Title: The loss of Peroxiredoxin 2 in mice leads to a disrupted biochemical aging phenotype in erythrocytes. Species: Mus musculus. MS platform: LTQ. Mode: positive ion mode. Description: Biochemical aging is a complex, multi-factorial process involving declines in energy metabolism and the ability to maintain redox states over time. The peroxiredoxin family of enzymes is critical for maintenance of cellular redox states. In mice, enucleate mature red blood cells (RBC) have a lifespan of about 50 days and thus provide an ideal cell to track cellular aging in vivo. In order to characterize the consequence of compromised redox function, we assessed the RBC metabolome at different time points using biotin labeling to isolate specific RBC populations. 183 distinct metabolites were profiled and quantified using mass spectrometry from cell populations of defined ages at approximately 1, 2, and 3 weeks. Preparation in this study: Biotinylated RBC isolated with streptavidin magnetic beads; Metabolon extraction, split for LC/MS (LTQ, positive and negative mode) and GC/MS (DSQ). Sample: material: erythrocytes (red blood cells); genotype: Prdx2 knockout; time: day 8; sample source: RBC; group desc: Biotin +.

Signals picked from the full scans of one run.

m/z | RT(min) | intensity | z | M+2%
411.2 | 3.93 | 6.3e4 | - | -
237.1 | 3.93 | 1.6e4 | - | -
388.2 | 3.93 | 1.2e4 | - | -
113.2 | 3.93 | 1.0e4 | - | -
293.3 | 3.93 | 1.0e4 | - | -
496.2 | 3.94 | 2.0e4 | - | -
445.0 | 3.94 | 1.1e4 | - | -
320.9 | 3.95 | 8.6e4 | - | -
322.1 | 3.95 | 3.5e4 | - | -
304.1 | 3.95 | 3.3e4 | - | -
410.0 | 3.95 | 3.3e4 | - | -
327.2 | 3.95 | 2.0e4 | - | -
628.3 | 3.95 | 1.5e4 | 1 | -
604.9 | 3.95 | 1.4e4 | - | -
414.3 | 3.95 | 1.3e4 | - | -
405.2 | 3.95 | 1.2e4 | - | -
303.1 | 3.96 | 6.9e4 | - | -
602.9 | 3.96 | 2.7e4 | 1 | -
401.2 | 3.96 | 2.4e4 | - | -
624.9 | 3.96 | 2.1e4 | - | -
625.9 | 3.96 | 1.9e4 | 1 | -
402.1 | 3.96 | 1.9e4 | - | -
386.2 | 3.96 | 1.3e4 | - | -
333.0 | 3.96 | 1.3e4 | - | -
404.1 | 3.96 | 1.2e4 | - | -
413.6 | 3.96 | 1.1e4 | - | -
695.5 | 3.96 | 1.0e4 | - | -
194.3 | 3.96 | 6.4e4 | - | -
317.7 | 3.96 | 6.4e4 | - | -
410.3 | 3.96 | 3.8e4 | - | -
323.3 | 3.96 | 3.0e4 | - | -
300.2 | 3.96 | 2.7e4 | - | -
403.2 | 3.96 | 1.1e4 | - | -
221.1 | 3.97 | 3.1e4 | - | -
511.6 | 3.97 | 3.0e4 | - | -
263.2 | 3.97 | 1.8e4 | - | -
267.1 | 3.97 | 1.3e4 | - | -
416.2 | 3.97 | 1.2e4 | - | -
434.1 | 3.97 | 1.2e4 | - | -
420.1 | 3.97 | 1.1e4 | - | -
